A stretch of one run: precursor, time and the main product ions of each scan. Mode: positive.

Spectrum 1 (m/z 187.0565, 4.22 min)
[187.055,100]; [168.105,18]; [134.999,17]; [163.976,16]; [181.972,14]; [75.045,12];
[171.040,9]; [141.129,9]; [133.899,5]

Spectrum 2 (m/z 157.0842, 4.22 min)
[157.082,100]; [97.068,40]; [152.035,38]; [139.089,24]

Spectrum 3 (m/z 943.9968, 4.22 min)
[944.001,100]; [565.357,26]; [263.070,21]; [795.945,18]; [561.995,13]; [629.906,12];
[886.989,7]

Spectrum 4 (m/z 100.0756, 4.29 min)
[100.075,100]

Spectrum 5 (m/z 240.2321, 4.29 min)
[240.235,100]; [131.031,76]; [139.042,20]; [125.099,15]; [158.972,14]; [100.972,14];
[140.977,14]; [97.103,13]; [91.055,13]; [205.925,12]; [223.208,12]; [165.085,10];
[153.098,10]; [107.090,10]; [223.125,8]; [138.978,7]

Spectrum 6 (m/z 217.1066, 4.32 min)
[191.052,100]; [139.074,97]; [206.048,97]; [108.044,96]; [201.147,82]; [177.001,74];
[181.095,72]; [208.006,56]; [193.003,43]; [127.008,31]

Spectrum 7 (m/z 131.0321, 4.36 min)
[131.031,100]; [90.053,4]

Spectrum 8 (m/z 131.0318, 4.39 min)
[131.031,100]; [84.080,10]; [113.062,9]; [86.095,7]

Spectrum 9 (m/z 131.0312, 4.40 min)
[131.030,100]; [121.965,5]

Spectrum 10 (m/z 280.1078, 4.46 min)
[173.041,100]; [215.069,9]; [81.029,9]; [205.089,9]; [111.046,8]; [107.069,8];
[149.022,7]; [262.246,6]; [93.072,6]; [99.003,6]; [246.235,5]; [278.194,5];
[215.119,5]; [261.244,4]; [241.249,4]; [173.212,2]

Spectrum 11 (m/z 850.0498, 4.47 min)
[808.007,100]; [850.056,59]; [675.974,27]; [809.012,22]; [809.995,14]; [238.957,13];
[563.968,12]; [695.980,11]; [262.085,10]; [218.116,10]; [272.907,10]; [373.006,10];
[344.952,9]; [460.991,9]; [171.098,9]; [441.337,9]; [628.977,9]; [436.957,8];
[246.925,8]; [440.007,8]; [665.005,8]; [790.336,8]; [635.956,7]; [239.047,7];
[668.957,7]; [778.992,6]; [339.938,6]; [360.946,6]

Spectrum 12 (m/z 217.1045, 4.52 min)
[217.105,100]; [181.125,18]; [183.174,13]; [199.213,7]; [199.137,4]

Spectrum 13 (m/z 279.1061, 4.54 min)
[173.040,100]; [279.106,35]; [263.238,14]; [233.125,11]; [261.234,10]; [149.007,9];
[257.071,8]; [107.074,8]; [111.109,7]; [184.963,7]; [99.005,6]; [260.262,6];
[159.121,6]; [237.991,6]; [236.066,6]; [251.059,5]; [166.090,5]; [257.018,5];
[191.065,4]; [277.148,4]; [272.130,2]; [173.805,2]

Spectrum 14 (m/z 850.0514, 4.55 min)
[807.995,100]; [850.039,17]; [440.001,16]; [359.951,10]; [765.961,9]; [675.971,9];
[523.946,9]; [411.954,8]; [809.031,8]; [714.577,8]; [147.081,8]; [348.975,8];
[563.977,7]; [236.948,7]; [577.088,7]; [389.991,7]; [808.988,7]; [269.171,6];
[227.929,6]; [765.922,6]; [264.162,5]; [593.420,5]; [248.999,5]; [515.936,5];
[452.256,5]; [366.982,5]; [423.780,5]; [432.947,5]

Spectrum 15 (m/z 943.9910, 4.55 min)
[943.985,100]; [312.839,15]; [345.214,14]; [429.863,12]; [749.837,12]; [545.981,11];
[316.842,10]; [445.018,10]; [415.985,9]; [302.092,8]; [605.461,8]; [685.478,8];
[219.038,7]; [272.148,7]; [539.212,7]; [545.080,7]; [925.511,7]; [893.604,7];
[882.370,4]; [925.631,4]

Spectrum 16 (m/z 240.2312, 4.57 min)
[240.229,100]; [131.031,19]; [179.140,14]; [195.136,12]; [123.115,11]; [99.043,11];
[199.176,10]; [137.128,10]; [109.098,10]; [203.179,9]; [197.042,8]; [127.071,7];
[192.997,6]; [221.190,5]; [223.204,5]

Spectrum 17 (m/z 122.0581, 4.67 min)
[122.058,100]; [122.104,24]; [122.084,23]

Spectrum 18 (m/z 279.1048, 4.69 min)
[173.043,100]; [279.105,65]; [99.005,19]; [157.049,18]; [261.233,16]; [262.254,16];
[179.089,15]; [88.072,14]; [119.083,13]; [197.076,13]; [177.155,12]; [201.073,11];
[206.040,11]; [205.079,10]; [249.056,10]; [277.175,10]; [257.089,8]; [205.942,5];
[239.183,3]

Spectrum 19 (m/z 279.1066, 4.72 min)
[173.044,100]; [107.069,22]; [261.245,19]; [277.183,15]; [205.084,11]; [174.043,10];
[157.047,10]; [98.976,9]; [149.023,7]; [225.005,7]; [257.104,7]; [263.233,7];
[99.006,5]; [123.082,5]; [150.030,5]; [204.101,4]; [273.106,3]

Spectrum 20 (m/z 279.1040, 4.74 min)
[173.042,100]; [149.021,82]; [261.250,71]; [205.077,34]; [277.173,27]; [135.001,21];
[81.031,19]; [262.245,19]; [174.047,18]; [191.055,17]; [232.980,17]; [199.174,16];
[277.150,15]; [261.086,15]; [93.066,13]; [239.087,12]; [169.992,11]; [277.220,11];
[221.078,11]; [244.045,11]; [99.003,10]; [191.098,8]; [277.278,4]

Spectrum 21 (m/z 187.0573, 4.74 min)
[145.111,100]; [170.116,88]; [99.011,71]

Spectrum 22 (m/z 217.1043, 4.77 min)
[217.105,100]; [190.053,13]; [201.207,10]; [183.136,8]; [183.099,3]

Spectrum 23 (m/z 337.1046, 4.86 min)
[337.105,100]; [86.062,13]; [193.080,13]; [84.082,13]; [85.028,12]; [223.123,11];
[211.135,10]; [335.256,10]; [335.195,8]; [173.038,7]; [335.302,6]; [335.230,6];
[254.247,5]

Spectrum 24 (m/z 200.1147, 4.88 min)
[91.041,100]; [166.113,17]; [159.125,15]; [75.043,15]; [100.077,12]; [182.165,10];
[185.120,8]; [159.975,8]; [92.046,7]; [179.023,7]; [107.083,6]; [183.100,4]

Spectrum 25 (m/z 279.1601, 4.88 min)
[173.043,100]; [81.032,29]; [279.157,24]; [149.029,20]; [99.004,20]; [157.052,14];
[174.049,12]; [164.087,12]; [223.089,12]; [191.072,10]; [107.070,10]; [173.138,6];
[129.992,3]

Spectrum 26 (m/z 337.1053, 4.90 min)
[337.108,100]; [320.032,18]; [335.117,18]; [129.094,17]; [108.075,14]; [149.093,12];
[279.190,12]; [320.299,11]; [315.182,7]; [335.177,5]

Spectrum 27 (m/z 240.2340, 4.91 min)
[131.035,100]; [218.037,53]; [181.164,52]; [135.044,42]; [178.946,42]; [114.949,42];
[99.005,38]; [155.117,37]; [221.159,30]

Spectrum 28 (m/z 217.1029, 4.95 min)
[183.116,100]; [175.033,74]; [199.152,48]; [108.992,24]

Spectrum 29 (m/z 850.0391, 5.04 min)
[807.963,100]; [808.006,51]; [850.027,44]; [808.077,31]; [675.971,27]; [523.848,16];
[234.927,15]; [237.974,14]; [247.929,14]; [561.963,14]; [175.989,14]; [297.925,12];
[675.884,12]; [279.117,11]; [348.954,11]; [267.042,10]; [337.191,10]; [551.972,10];
[564.873,10]; [833.769,10]; [155.003,9]; [411.926,9]; [637.990,9]; [362.018,9];
[808.987,9]; [415.946,8]; [521.330,8]; [721.269,8]

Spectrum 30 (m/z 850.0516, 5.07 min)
[807.997,100]; [809.013,35]; [675.980,21]; [237.925,18]; [622.051,17]; [317.943,15];
[365.993,15]; [236.952,14]; [234.960,13]; [808.971,13]; [227.927,13]; [363.161,12];
[426.924,12]; [299.923,12]; [178.015,12]; [245.926,11]; [581.967,11]; [677.016,11];
[432.994,11]; [563.918,11]; [564.946,11]; [525.497,10]; [389.950,10]; [431.937,10];
[246.918,9]; [320.915,9]; [472.935,9]; [563.967,9]

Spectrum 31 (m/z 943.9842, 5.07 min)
[943.987,100]; [447.878,18]; [249.139,16]; [891.987,14]; [799.168,14]; [843.088,12];
[880.971,10]; [399.285,9]; [544.066,9]; [565.957,9]; [823.190,8]; [357.039,7]

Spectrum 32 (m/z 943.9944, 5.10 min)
[943.999,100]; [275.037,15]; [857.058,13]; [97.064,13]; [700.146,12]; [119.092,11];
[193.153,11]; [169.025,11]; [437.318,11]; [164.910,10]; [414.922,10]; [942.124,10];
[555.992,10]; [687.327,9]; [381.013,9]; [671.396,8]; [522.147,8]; [443.194,8];
[457.163,7]; [807.701,7]; [762.274,6]; [839.039,6]; [662.840,5]

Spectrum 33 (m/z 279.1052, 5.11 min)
[173.045,100]; [99.003,15]; [149.022,11]; [261.184,9]; [178.994,8]; [201.066,8];
[157.043,8]; [181.089,8]; [221.073,7]; [243.002,7]; [217.198,7]; [174.044,7];
[263.234,6]; [262.892,6]; [232.032,3]

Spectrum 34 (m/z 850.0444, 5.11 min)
[808.000,100]; [850.050,35]; [675.984,23]; [431.941,18]; [810.992,14]; [288.982,14];
[261.020,14]; [276.974,13]; [523.969,13]; [299.926,12]; [543.951,12]; [655.997,11];
[203.145,10]; [401.939,10]; [428.258,9]; [393.233,9]; [602.416,9]; [496.992,9];
[245.931,9]; [287.994,8]; [141.068,8]; [223.088,8]; [765.941,8]; [457.014,8];
[678.949,8]; [848.256,8]; [259.940,8]; [651.949,8]

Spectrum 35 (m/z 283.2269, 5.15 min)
[243.241,100]; [165.131,74]; [243.078,68]; [191.106,67]; [231.211,65]; [241.209,63];
[281.237,63]; [205.184,54]; [234.107,54]; [224.927,49]; [176.045,41]; [237.220,41];
[107.087,38]; [265.267,33]; [196.998,30]

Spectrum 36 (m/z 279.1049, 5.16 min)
[173.041,100]; [279.104,31]; [149.022,15]; [113.962,13]; [99.016,13]; [277.197,11];
[261.244,10]; [273.177,10]; [99.003,10]; [205.098,9]; [108.018,7]; [81.033,7];
[107.070,7]; [191.014,7]; [117.060,7]; [243.122,7]; [233.132,7]; [201.075,7];
[214.052,6]; [217.955,6]; [147.097,5]; [260.238,4]; [227.010,3]

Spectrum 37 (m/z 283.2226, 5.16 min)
[283.221,100]; [181.165,33]; [235.183,28]; [223.174,23]; [128.100,23]; [130.122,23];
[231.205,22]; [97.104,21]; [149.128,20]; [244.237,20]; [225.103,20]; [123.115,19];
[267.158,17]; [189.182,14]; [267.238,13]; [241.210,13]; [266.186,13]

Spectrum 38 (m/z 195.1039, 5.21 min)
[167.079,100]; [195.105,54]; [113.989,36]; [179.082,32]; [179.108,32]; [172.969,30];
[135.034,25]; [168.068,21]; [90.060,21]; [101.064,16]

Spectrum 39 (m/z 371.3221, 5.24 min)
[268.261,100]; [269.263,18]; [354.263,14]; [94.077,11]; [129.032,11]; [233.105,10];
[276.264,8]; [331.224,8]; [286.224,6]; [270.264,5]; [369.188,5]; [351.297,4];
[329.098,3]

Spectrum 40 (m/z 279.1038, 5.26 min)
[173.042,100]; [279.105,29]; [261.242,13]; [221.152,11]; [219.207,10]; [179.102,9];
[262.243,8]; [95.087,8]; [81.033,8]; [233.125,7]; [254.951,6]; [188.051,6];
[205.087,6]; [127.118,5]; [166.090,5]; [98.955,5]; [151.143,4]; [243.122,4];
[149.021,4]; [157.049,3]; [263.854,3]; [75.940,2]; [263.829,2]

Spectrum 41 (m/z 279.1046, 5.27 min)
[173.042,100]; [279.106,44]; [149.022,21]; [81.027,15]; [261.245,13]; [214.068,13];
[167.034,12]; [157.046,11]; [203.128,10]; [202.068,8]; [89.057,7]; [221.040,6];
[234.175,6]; [121.096,6]; [249.050,6]; [115.037,6]; [117.078,5]; [237.951,5];
[95.049,5]; [174.040,5]; [277.218,4]; [265.091,3]; [239.072,3]; [223.113,2]

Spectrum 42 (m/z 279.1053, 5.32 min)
[173.043,100]; [279.104,52]; [174.050,19]; [157.042,15]; [261.241,15]; [132.987,13];
[193.098,12]; [240.031,11]; [107.069,11]; [153.087,8]; [262.032,8]; [262.251,8];
[90.061,8]; [99.007,8]; [139.068,7]; [169.930,7]; [149.023,6]; [229.926,6];
[249.064,6]; [199.053,4]; [216.201,3]; [221.164,2]; [204.056,2]

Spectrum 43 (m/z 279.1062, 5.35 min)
[173.042,100]; [279.105,26]; [261.241,16]; [149.025,15]; [157.046,13]; [99.010,9];
[107.078,9]; [209.154,8]; [130.097,8]; [112.049,7]; [261.131,6]; [225.017,6];
[261.027,6]; [139.068,6]; [255.990,5]; [252.054,5]; [189.056,4]; [174.048,4];
[214.018,4]; [262.248,4]; [81.032,4]; [155.177,2]

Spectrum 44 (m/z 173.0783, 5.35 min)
[173.080,100]; [155.108,12]; [155.082,10]

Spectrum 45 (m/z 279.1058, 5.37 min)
[173.041,100]; [279.106,40]; [107.070,18]; [261.240,15]; [174.048,12]; [97.048,10];
[214.069,8]; [245.139,7]; [97.059,7]; [116.969,7]; [205.089,7]; [235.147,7];
[99.004,6]; [221.112,6]; [245.111,6]; [97.990,5]; [277.226,5]; [149.024,5];
[262.245,4]; [199.166,4]; [207.113,3]; [173.824,2]

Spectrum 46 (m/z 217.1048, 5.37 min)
[217.105,100]; [172.136,24]; [199.112,19]; [134.034,18]; [98.989,17]; [171.984,15];
[158.958,10]

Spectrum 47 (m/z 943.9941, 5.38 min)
[944.000,100]; [265.137,21]; [291.103,20]; [644.529,17]; [466.985,16]; [527.402,15];
[604.548,15]; [737.253,14]; [407.930,14]; [239.089,13]; [517.496,12]; [719.021,11];
[827.537,11]; [555.063,10]; [520.483,8]; [686.429,8]; [809.174,8]; [878.968,8];
[622.246,8]; [905.196,8]; [929.045,4]

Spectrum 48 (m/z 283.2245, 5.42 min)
[283.226,100]; [209.069,24]; [113.061,23]; [149.131,23]; [231.212,22]; [123.115,18];
[141.165,18]; [240.243,18]; [241.248,16]; [196.009,14]; [241.029,14]; [207.214,13];
[243.226,13]; [265.143,13]; [183.176,9]; [279.038,7]; [279.757,7]; [267.183,4]

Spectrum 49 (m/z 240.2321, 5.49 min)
[240.229,100]; [193.155,15]; [150.946,13]; [223.187,13]; [195.115,13]; [182.080,11];
[203.115,11]; [132.040,8]; [177.115,5]

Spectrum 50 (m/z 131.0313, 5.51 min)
[131.031,100]; [88.039,13]; [86.096,8]; [103.944,5]

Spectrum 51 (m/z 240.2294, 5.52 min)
[240.231,100]; [131.030,23]; [201.026,17]; [225.183,14]; [184.971,11]; [207.133,9]

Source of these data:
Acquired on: maXis
Run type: blank
Title: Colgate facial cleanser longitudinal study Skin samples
